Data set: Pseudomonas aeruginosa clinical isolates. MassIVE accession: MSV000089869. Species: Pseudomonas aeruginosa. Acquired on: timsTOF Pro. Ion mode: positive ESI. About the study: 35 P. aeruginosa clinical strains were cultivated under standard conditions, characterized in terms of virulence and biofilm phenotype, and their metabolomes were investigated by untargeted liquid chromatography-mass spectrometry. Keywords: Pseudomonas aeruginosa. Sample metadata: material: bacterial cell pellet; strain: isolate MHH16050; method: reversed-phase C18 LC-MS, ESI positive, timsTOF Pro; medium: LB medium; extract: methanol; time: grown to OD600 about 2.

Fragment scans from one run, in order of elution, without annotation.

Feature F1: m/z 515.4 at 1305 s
[
(45.9,8)
(60.8,9)
(91.5,8)
(107.3,20)
(159.0,9)
(174.8,9)
(174.8,6)
(176.0,9)
(182.8,6)
(184.8,7)
(193.9,7)
(208.9,6)
(242.7,8)
(303.1,9)
(310.9,7)
(389.6,7)
(417.0,6)
(515.4,100)
]

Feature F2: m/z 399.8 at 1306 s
[
(81.5,6)
(81.6,12)
(94.5,6)
(175.0,7)
(180.0,7)
(183.5,7)
(184.8,9)
(184.8,5)
(191.0,7)
(193.9,6)
(198.9,5)
(209.9,6)
(214.8,5)
(235.9,6)
(252.4,10)
(274.9,6)
(399.7,5)
(399.8,100)
]

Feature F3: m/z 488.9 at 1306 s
[
(81.5,23)
(91.5,24)
(95.5,4)
(101.5,7)
(129.1,4)
(130.2,4)
(156.9,5)
(157.0,6)
(159.0,11)
(165.1,10)
(193.9,13)
(215.8,4)
(216.7,17)
(226.7,15)
(414.8,5)
(488.9,100)
(489.0,6)
(489.0,4)
]

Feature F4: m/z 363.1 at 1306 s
[
(91.5,100)
(159.0,33)
(226.7,12)
]

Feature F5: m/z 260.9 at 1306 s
[
(69.7,6)
(129.2,12)
(144.4,6)
(146.1,60)
(147.1,27)
(147.7,5)
(160.1,15)
(174.0,13)
(175.0,25)
(187.9,12)
(260.9,11)
(260.9,100)
(260.9,24)
]

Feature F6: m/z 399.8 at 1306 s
[
(55.8,11)
(81.6,21)
(86.6,9)
(91.5,11)
(94.5,6)
(95.5,7)
(108.4,7)
(129.1,5)
(134.2,11)
(156.1,5)
(165.1,14)
(193.9,14)
(194.9,6)
(209.9,10)
(216.9,10)
(226.7,5)
(399.7,6)
(399.8,100)
]

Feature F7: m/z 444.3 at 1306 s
[
(85.5,7)
(91.5,8)
(101.5,6)
(127.2,8)
(133.2,7)
(170.9,7)
(172.8,6)
(174.9,10)
(186.0,4)
(188.0,5)
(200.0,4)
(238.7,3)
(272.9,5)
(319.1,6)
(345.2,4)
(433.7,7)
(442.2,4)
(444.3,100)
]

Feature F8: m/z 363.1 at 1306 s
[
(91.5,100)
(92.5,3)
(157.0,2)
(158.9,44)
(226.7,13)
]

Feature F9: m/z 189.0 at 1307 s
[
(59.8,6)
(77.6,5)
(89.5,8)
(89.5,5)
(91.5,13)
(92.5,5)
(115.3,5)
(116.3,7)
(117.3,14)
(117.3,6)
(118.3,12)
(128.2,10)
(129.2,5)
(143.2,11)
(144.2,9)
(169.0,6)
(171.0,41)
(188.9,100)
]

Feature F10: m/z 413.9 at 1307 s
[
(57.8,12)
(81.5,10)
(91.5,9)
(117.3,7)
(158.9,17)
(185.0,12)
(213.9,7)
(216.7,9)
(260.8,9)
(336.3,5)
(383.6,6)
(396.8,8)
(398.7,11)
(403.8,7)
(413.9,16)
(413.9,6)
(413.9,100)
(414.0,10)
]

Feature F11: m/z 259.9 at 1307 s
[
(58.5,4)
(91.5,9)
(104.4,7)
(120.3,7)
(130.2,7)
(132.2,10)
(146.1,42)
(147.1,38)
(162.0,5)
(174.0,4)
(176.0,6)
(184.0,13)
(187.9,6)
(226.7,7)
(259.9,100)
]

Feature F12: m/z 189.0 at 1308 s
[
(57.8,3)
(78.6,3)
(89.5,6)
(93.5,3)
(97.5,4)
(104.4,3)
(105.4,3)
(116.3,6)
(117.3,3)
(118.3,5)
(142.1,4)
(143.2,3)
(154.1,3)
(169.0,3)
(170.0,7)
(171.0,22)
(172.0,3)
(188.9,100)
]

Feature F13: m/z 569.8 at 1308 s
[
(59.8,3)
(91.5,39)
(101.5,3)
(121.3,2)
(154.1,2)
(155.1,3)
(157.0,10)
(158.1,3)
(159.0,23)
(161.0,2)
(174.0,5)
(224.7,3)
(226.7,100)
(227.7,4)
(292.7,3)
(396.8,2)
(429.7,2)
(569.5,5)
]

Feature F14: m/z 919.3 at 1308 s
[
(91.5,100)
(96.5,6)
(97.5,6)
(107.3,6)
(133.1,6)
(145.0,6)
(157.0,21)
(158.9,22)
(159.9,6)
(162.9,10)
(184.8,6)
(226.7,50)
(294.8,6)
(361.1,11)
(363.1,33)
(431.7,24)
(432.7,6)
(498.6,9)
]

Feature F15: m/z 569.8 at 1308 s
[
(91.5,37)
(98.5,3)
(101.5,3)
(119.3,2)
(157.0,6)
(158.9,3)
(159.0,17)
(200.0,3)
(224.7,10)
(225.7,3)
(226.7,100)
(228.7,5)
(249.8,2)
(292.7,3)
(292.7,3)
(363.1,3)
(375.6,2)
(569.4,4)
]

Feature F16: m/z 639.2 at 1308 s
[
(81.5,4)
(91.5,53)
(157.0,13)
(158.9,25)
(170.0,3)
(200.9,3)
(224.7,6)
(226.7,100)
(227.7,8)
(230.8,3)
(242.0,3)
(292.7,21)
(294.7,3)
(296.1,3)
(357.4,2)
(636.9,3)
(638.8,4)
(639.0,5)
]

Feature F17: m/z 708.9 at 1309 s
[
(57.8,4)
(59.8,5)
(91.5,63)
(134.2,3)
(157.0,8)
(159.0,15)
(161.0,3)
(174.9,4)
(216.7,3)
(226.7,100)
(227.7,5)
(292.7,4)
(294.8,15)
(300.7,4)
(363.1,19)
(431.7,5)
(579.5,3)
(708.7,9)
]

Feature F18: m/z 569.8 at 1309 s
[
(91.5,47)
(93.4,3)
(101.5,4)
(157.0,4)
(159.0,18)
(161.1,2)
(224.7,9)
(226.7,100)
(292.7,3)
(294.8,3)
(294.8,2)
(435.7,2)
]

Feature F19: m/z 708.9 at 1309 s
[
(73.7,4)
(89.6,9)
(91.5,60)
(134.2,3)
(157.0,14)
(159.0,10)
(224.7,8)
(226.7,100)
(227.7,4)
(292.7,12)
(294.8,8)
(356.2,3)
(363.1,9)
(431.7,6)
(550.1,3)
(687.2,3)
(706.6,3)
(708.7,4)
]

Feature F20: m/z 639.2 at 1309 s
[
(91.5,60)
(157.0,5)
(159.0,24)
(164.9,3)
(165.1,2)
(185.0,3)
(208.8,2)
(224.9,3)
(226.7,100)
(292.7,5)
(294.8,3)
(338.3,4)
(346.0,3)
(431.7,5)
(588.2,2)
(636.9,4)
(637.0,3)
(638.9,6)
]

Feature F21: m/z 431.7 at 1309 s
[
(59.8,3)
(91.5,100)
(92.5,3)
(101.5,11)
(102.5,2)
(156.9,3)
(158.9,88)
(159.9,3)
(226.7,61)
(227.7,3)
(430.1,14)
]

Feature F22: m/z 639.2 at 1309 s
[
(65.7,2)
(71.7,2)
(91.5,55)
(108.4,6)
(146.2,3)
(157.0,4)
(159.0,14)
(176.0,2)
(186.0,2)
(224.7,8)
(226.7,100)
(227.7,2)
(292.7,5)
(305.1,2)
(368.5,2)
(496.0,3)
(636.9,3)
(638.9,6)
]

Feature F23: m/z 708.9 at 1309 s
[
(73.7,6)
(91.5,61)
(92.4,3)
(157.0,10)
(159.0,14)
(224.7,6)
(226.7,100)
(227.7,5)
(292.7,3)
(294.8,6)
(295.0,3)
(332.9,3)
(363.1,8)
(479.7,3)
(591.3,3)
(686.2,4)
(708.6,4)
(708.7,3)
]

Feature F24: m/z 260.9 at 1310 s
[
(66.7,17)
(90.5,10)
(91.5,40)
(93.5,16)
(104.4,13)
(105.4,15)
(105.4,31)
(106.4,11)
(117.3,12)
(117.3,13)
(128.2,14)
(147.1,22)
(169.0,11)
(175.0,100)
(178.0,10)
(187.9,24)
(199.9,18)
(260.9,22)
]

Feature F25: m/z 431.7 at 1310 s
[
(91.5,98)
(101.5,20)
(102.5,2)
(157.0,5)
(158.9,100)
(226.7,68)
(227.7,2)
(228.7,2)
(430.1,14)
(432.1,2)
]

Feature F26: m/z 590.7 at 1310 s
[
(91.5,4)
(101.5,5)
(102.5,5)
(157.1,4)
(158.9,5)
(171.0,5)
(176.0,6)
(209.9,5)
(213.9,7)
(235.9,6)
(238.9,5)
(327.1,6)
(337.3,5)
(369.4,5)
(435.2,5)
(590.6,5)
(590.7,100)
(590.8,6)
]

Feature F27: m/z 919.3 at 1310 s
[
(91.5,100)
(157.0,19)
(158.9,12)
(174.8,7)
(224.7,7)
(226.7,39)
(227.7,7)
(292.7,14)
(294.8,6)
(340.9,7)
(343.3,6)
(363.1,39)
(405.4,7)
(429.7,10)
(431.7,22)
(432.7,9)
(500.6,11)
(569.8,12)
]

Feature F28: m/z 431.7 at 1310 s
[
(91.5,100)
(92.5,4)
(101.5,13)
(157.0,2)
(159.0,91)
(226.7,63)
(430.1,4)
]

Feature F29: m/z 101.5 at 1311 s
[
(58.8,12)
(59.8,100)
(60.8,3)
(60.8,7)
(72.7,5)
(74.7,12)
(93.5,3)
(101.5,2)
]

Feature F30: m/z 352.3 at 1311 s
[
(81.5,26)
(81.6,100)
(91.5,34)
(94.5,14)
(95.5,6)
(109.4,7)
(109.4,5)
(137.2,6)
(137.2,6)
(150.1,21)
(157.0,13)
(165.1,13)
(166.1,8)
(183.0,6)
(193.9,54)
(209.9,14)
(217.0,5)
(292.9,5)
]

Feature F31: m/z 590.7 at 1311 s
[
(86.5,7)
(91.5,9)
(92.5,11)
(123.3,7)
(133.2,11)
(157.0,8)
(193.9,7)
(211.9,8)
(222.9,9)
(250.7,8)
(317.8,13)
(332.2,10)
(417.0,8)
(588.6,10)
(589.0,10)
(590.7,100)
(590.7,11)
(590.8,16)
]

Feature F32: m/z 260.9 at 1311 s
[
(77.6,6)
(91.5,32)
(93.5,11)
(104.4,20)
(105.4,11)
(106.4,9)
(109.4,8)
(117.3,14)
(118.3,10)
(146.1,24)
(147.1,15)
(174.0,11)
(175.0,100)
(176.0,10)
(186.9,9)
(187.9,8)
(188.9,16)
(260.9,56)
]

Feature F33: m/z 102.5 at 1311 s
[
(46.9,7)
(56.8,4)
(58.8,16)
(59.8,71)
(60.8,18)
(61.8,4)
(72.7,7)
(74.7,27)
(75.7,2)
(84.6,2)
(102.2,3)
(102.5,3)
(102.5,2)
(102.5,100)
]

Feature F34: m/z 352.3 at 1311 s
[
(67.7,15)
(81.5,15)
(81.6,100)
(91.5,29)
(94.5,27)
(108.4,21)
(134.2,8)
(136.2,11)
(150.1,28)
(157.0,13)
(158.9,18)
(162.5,10)
(165.1,29)
(166.1,8)
(181.0,9)
(193.9,69)
(216.7,14)
(290.9,11)
]

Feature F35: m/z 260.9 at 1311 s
[
(63.7,8)
(104.4,13)
(109.4,18)
(117.3,13)
(129.2,9)
(132.1,17)
(132.2,10)
(134.1,6)
(146.1,62)
(147.1,13)
(157.1,13)
(174.0,25)
(175.0,28)
(186.0,10)
(187.9,8)
(200.4,17)
(260.9,100)
(260.9,28)
]

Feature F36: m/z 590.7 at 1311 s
[
(45.9,6)
(91.5,5)
(121.2,6)
(128.2,7)
(157.9,6)
(162.9,7)
(208.9,6)
(259.9,5)
(290.7,7)
(340.9,6)
(365.4,6)
(526.4,5)
(529.6,6)
(569.2,7)
(590.7,100)
(590.7,6)
(590.8,6)
(590.8,6)
]

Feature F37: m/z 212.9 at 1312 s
[
(81.5,3)
(93.5,8)
(118.3,5)
(130.2,5)
(140.2,7)
(142.2,5)
(143.1,5)
(144.2,5)
(155.1,4)
(155.1,6)
(168.0,4)
(169.0,53)
(170.0,50)
(171.0,7)
(176.0,3)
(197.9,37)
(212.9,100)
(212.9,4)
]

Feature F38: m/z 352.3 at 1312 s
[
(81.5,8)
(81.6,100)
(91.5,35)
(94.5,28)
(108.4,14)
(122.3,7)
(123.3,7)
(123.3,13)
(134.2,6)
(136.2,22)
(150.1,13)
(157.0,8)
(165.1,13)
(191.9,9)
(193.9,53)
(209.9,13)
(216.7,8)
(226.7,10)
]

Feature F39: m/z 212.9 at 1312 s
[
(81.6,5)
(93.5,5)
(103.4,4)
(113.3,5)
(143.0,3)
(144.2,12)
(145.1,6)
(153.1,6)
(167.0,4)
(169.0,73)
(170.0,39)
(172.0,3)
(174.0,5)
(194.9,3)
(195.9,4)
(197.9,36)
(198.9,3)
(212.9,100)
]

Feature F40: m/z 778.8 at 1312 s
[
(89.6,5)
(91.5,83)
(145.0,8)
(150.1,4)
(157.0,16)
(158.9,17)
(164.9,5)
(170.9,5)
(194.8,10)
(224.7,7)
(226.7,100)
(292.7,7)
(294.8,27)
(361.1,6)
(363.1,38)
(431.7,7)
(432.7,5)
(778.4,5)
]

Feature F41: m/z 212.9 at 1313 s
[
(81.5,9)
(93.5,5)
(115.3,5)
(118.3,14)
(128.2,13)
(144.1,5)
(144.2,8)
(145.2,5)
(155.1,15)
(168.0,8)
(169.0,100)
(170.0,70)
(171.0,12)
(197.9,43)
(197.9,6)
(198.9,12)
(212.9,100)
(212.9,5)
]

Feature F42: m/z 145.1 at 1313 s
[
(63.7,100)
(65.6,3)
(102.5,3)
(104.3,9)
(118.3,3)
(122.2,19)
(132.1,78)
(132.9,2)
]

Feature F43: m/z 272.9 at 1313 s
[
(104.4,5)
(105.4,7)
(109.4,8)
(118.3,6)
(144.1,7)
(146.1,7)
(159.1,18)
(168.0,3)
(172.0,14)
(185.9,6)
(188.9,3)
(253.8,3)
(270.9,6)
(272.9,100)
(273.0,5)
]

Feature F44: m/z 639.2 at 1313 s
[
(91.5,60)
(157.0,6)
(158.1,2)
(158.9,20)
(160.1,2)
(186.0,2)
(224.7,6)
(226.7,100)
(227.7,3)
(228.7,2)
(292.7,7)
(294.0,2)
(294.8,4)
(306.1,2)
(308.0,2)
(363.1,2)
(638.9,2)
(638.9,7)
]

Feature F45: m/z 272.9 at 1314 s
[
(81.5,34)
(83.5,10)
(115.5,5)
(118.3,7)
(121.3,10)
(130.2,20)
(147.1,12)
(159.1,7)
(160.1,13)
(170.9,5)
(172.0,23)
(204.9,11)
(226.8,6)
(272.6,5)
(272.9,100)
(273.0,14)
]

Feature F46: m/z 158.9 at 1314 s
[
(65.7,5)
(91.5,100)
(91.6,4)
(97.5,12)
(102.5,3)
(116.3,3)
(117.3,5)
(130.2,5)
(132.2,4)
(142.2,5)
(159.1,6)
]

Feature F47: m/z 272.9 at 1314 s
[
(99.5,10)
(145.1,7)
(158.1,10)
(158.6,12)
(159.1,10)
(216.9,9)
(223.8,6)
(272.9,100)
(273.0,4)
]

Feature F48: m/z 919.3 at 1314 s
[
(91.5,100)
(97.3,7)
(137.3,6)
(143.0,7)
(157.0,40)
(159.0,17)
(169.8,8)
(200.8,6)
(224.7,8)
(226.7,70)
(226.8,9)
(292.7,8)
(294.8,6)
(363.1,44)
(431.7,26)
(498.6,7)
(500.6,7)
(567.7,6)
]

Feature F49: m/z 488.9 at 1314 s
[
(81.5,24)
(91.5,20)
(94.5,7)
(95.5,7)
(147.2,7)
(157.0,15)
(158.9,16)
(175.0,9)
(193.9,9)
(209.9,6)
(216.7,30)
(226.7,28)
(226.8,7)
(316.1,9)
(394.6,7)
(488.9,9)
(488.9,100)
(489.0,7)
]

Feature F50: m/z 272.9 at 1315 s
[
(71.6,13)
(146.1,21)
(147.1,18)
(159.0,6)
(173.0,9)
(174.0,14)
(175.0,10)
(182.0,7)
(183.0,10)
(187.9,15)
(204.8,10)
(215.9,11)
(242.8,8)
(272.9,100)
(273.0,11)
]

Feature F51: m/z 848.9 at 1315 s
[
(91.5,44)
(157.0,5)
(158.9,53)
(194.9,5)
(208.9,5)
(224.7,8)
(226.7,100)
(242.7,8)
(265.7,5)
(292.7,4)
(363.1,8)
(431.7,30)
(432.7,6)
(500.6,18)
(569.8,13)
(639.2,25)
(706.8,6)
(708.9,5)
]

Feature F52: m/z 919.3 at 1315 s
[
(91.5,100)
(97.4,5)
(107.3,8)
(130.2,7)
(133.1,5)
(135.1,10)
(157.0,43)
(158.9,27)
(169.0,6)
(189.0,5)
(226.7,52)
(292.7,10)
(294.8,10)
(361.1,8)
(363.1,15)
(429.7,9)
(431.7,15)
(500.6,5)
]

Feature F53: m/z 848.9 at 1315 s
[
(91.5,100)
(135.2,4)
(143.0,5)
(156.0,3)
(157.0,31)
(158.9,30)
(162.0,4)
(164.9,4)
(224.7,6)
(226.7,61)
(292.7,9)
(294.8,4)
(361.1,5)
(363.1,14)
(429.7,9)
(431.7,9)
(510.3,4)
(848.6,4)
]

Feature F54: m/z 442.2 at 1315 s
[
(101.5,6)
(135.2,9)
(158.1,8)
(158.9,4)
(178.9,7)
(226.7,9)
(287.0,8)
(315.0,19)
(316.1,7)
(401.8,5)
(411.9,8)
(442.2,7)
(442.2,100)
(442.3,6)
]

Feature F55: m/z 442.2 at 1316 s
[
(91.5,9)
(171.0,8)
(175.0,8)
(177.1,12)
(238.7,9)
(246.8,12)
(274.9,5)
(305.0,11)
(306.9,11)
(306.9,12)
(315.0,17)
(362.4,5)
(442.2,100)
(442.4,12)
]

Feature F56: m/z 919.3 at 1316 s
[
(91.5,100)
(129.1,9)
(157.0,40)
(159.0,46)
(162.9,7)
(176.0,7)
(177.9,5)
(178.8,5)
(186.8,6)
(216.7,8)
(224.7,14)
(226.7,67)
(292.7,7)
(361.1,7)
(363.1,32)
(431.7,22)
(500.6,12)
(734.6,6)
]

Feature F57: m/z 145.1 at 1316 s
[
(63.7,100)
(104.3,15)
(122.2,38)
(132.1,67)
]

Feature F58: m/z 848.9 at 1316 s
[
(59.8,6)
(91.5,73)
(91.5,5)
(157.0,25)
(158.9,33)
(170.9,5)
(184.9,5)
(224.7,9)
(226.7,100)
(227.7,9)
(269.0,5)
(292.7,11)
(294.8,9)
(363.1,28)
(431.7,23)
(498.6,8)
(500.6,5)
(574.1,5)
]

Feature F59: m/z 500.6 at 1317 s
[
(81.6,4)
(91.5,100)
(102.5,2)
(135.1,3)
(157.0,8)
(158.9,75)
(178.0,2)
(186.8,3)
(189.0,3)
(202.9,3)
(224.7,10)
(225.7,2)
(226.7,83)
(238.7,2)
(292.7,3)
(427.1,2)
(468.5,3)
(468.5,3)
]

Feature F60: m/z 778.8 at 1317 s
[
(91.5,89)
(98.5,5)
(157.0,18)
(159.0,21)
(164.1,6)
(170.9,5)
(178.9,6)
(193.9,17)
(194.8,8)
(224.7,5)
(226.7,100)
(239.8,5)
(292.7,19)
(294.8,13)
(297.9,7)
(363.1,10)
(431.7,10)
(442.2,8)
]

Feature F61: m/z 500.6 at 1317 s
[
(91.5,81)
(92.4,3)
(159.0,69)
(159.9,2)
(224.7,10)
(225.7,3)
(226.7,100)
(227.7,4)
(292.7,3)
(294.7,2)
(294.8,2)
]

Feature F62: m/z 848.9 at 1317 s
[
(91.5,100)
(92.4,4)
(135.1,4)
(157.0,14)
(159.0,18)
(174.0,4)
(224.7,4)
(226.7,74)
(226.9,4)
(231.8,4)
(292.7,7)
(294.7,6)
(294.8,5)
(363.1,24)
(363.1,4)
(364.4,4)
(429.7,11)
(431.7,29)
]

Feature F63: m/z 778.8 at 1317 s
[
(91.5,92)
(92.4,11)
(157.0,7)
(159.0,83)
(165.1,9)
(166.1,16)
(176.0,9)
(193.9,28)
(194.8,10)
(226.7,100)
(292.7,10)
(294.8,11)
(363.1,35)
(431.7,33)
(442.2,7)
(444.3,9)
(500.6,19)
(569.8,13)
]

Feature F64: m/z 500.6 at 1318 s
[
(57.8,3)
(91.5,100)
(92.5,3)
(93.5,2)
(93.5,3)
(101.5,2)
(123.3,2)
(157.0,7)
(158.9,70)
(188.0,2)
(202.0,3)
(224.7,4)
(226.7,82)
(284.0,2)
(319.0,2)
(443.3,3)
(501.0,2)
]

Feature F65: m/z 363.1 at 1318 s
[
(91.5,100)
(92.5,3)
(158.9,43)
(226.7,12)
]

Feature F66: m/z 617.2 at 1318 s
[
(81.5,3)
(89.6,3)
(91.5,9)
(101.5,4)
(133.2,8)
(159.0,8)
(176.0,3)
(193.9,4)
(204.8,3)
(268.7,4)
(307.1,3)
(331.2,3)
(348.3,4)
(386.6,3)
(387.6,3)
(615.2,13)
(617.2,100)
(617.4,3)
]

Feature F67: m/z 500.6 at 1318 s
[
(89.6,3)
(91.5,100)
(135.2,3)
(145.0,4)
(157.0,7)
(159.0,78)
(159.9,3)
(177.0,3)
(189.0,3)
(202.8,3)
(224.7,4)
(226.7,98)
(228.7,4)
(265.9,3)
(269.4,3)
(292.7,3)
(293.7,3)
(294.8,5)
]

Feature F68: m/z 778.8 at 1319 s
[
(81.5,9)
(91.5,100)
(157.0,20)
(158.9,26)
(165.1,8)
(170.9,6)
(178.9,8)
(193.9,16)
(194.8,6)
(218.7,6)
(226.7,83)
(227.7,10)
(292.7,11)
(294.8,18)
(363.1,13)
(431.7,11)
(442.2,6)
(778.8,5)
]

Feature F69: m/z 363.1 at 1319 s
[
(91.5,100)
(158.9,38)
(226.7,11)
]

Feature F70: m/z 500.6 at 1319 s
[
(47.8,3)
(89.6,3)
(91.5,99)
(121.2,2)
(148.2,3)
(157.0,5)
(158.9,73)
(162.0,4)
(176.0,2)
(177.0,3)
(189.9,4)
(224.7,3)
(226.7,100)
(226.8,3)
(227.7,5)
(228.7,2)
(274.0,2)
(500.2,4)
]

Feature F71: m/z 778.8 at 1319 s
[
(81.6,17)
(91.5,74)
(95.5,5)
(98.5,5)
(107.3,5)
(157.0,14)
(158.9,17)
(162.9,4)
(165.1,6)
(224.7,6)
(226.7,100)
(227.7,5)
(292.7,27)
(294.0,4)
(294.8,8)
(363.1,22)
(431.7,5)
(776.7,4)
]

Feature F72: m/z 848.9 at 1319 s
[
(91.5,100)
(157.0,42)
(159.0,25)
(159.1,5)
(172.8,10)
(184.9,5)
(186.0,5)
(226.7,78)
(227.7,5)
(292.7,20)
(294.8,11)
(320.9,5)
(363.1,23)
(429.7,9)
(431.7,17)
(443.2,4)
(499.6,5)
(500.6,7)
]

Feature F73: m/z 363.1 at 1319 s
[
(91.5,100)
(159.0,56)
(226.7,16)
]

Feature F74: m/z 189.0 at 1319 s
[
(63.7,5)
(67.7,4)
(89.5,5)
(91.5,12)
(92.5,4)
(97.5,4)
(106.4,6)
(117.3,6)
(118.3,16)
(128.2,4)
(130.2,7)
(143.2,14)
(144.2,7)
(156.1,7)
(169.0,10)
(171.0,31)
(172.0,4)
(189.0,100)
]
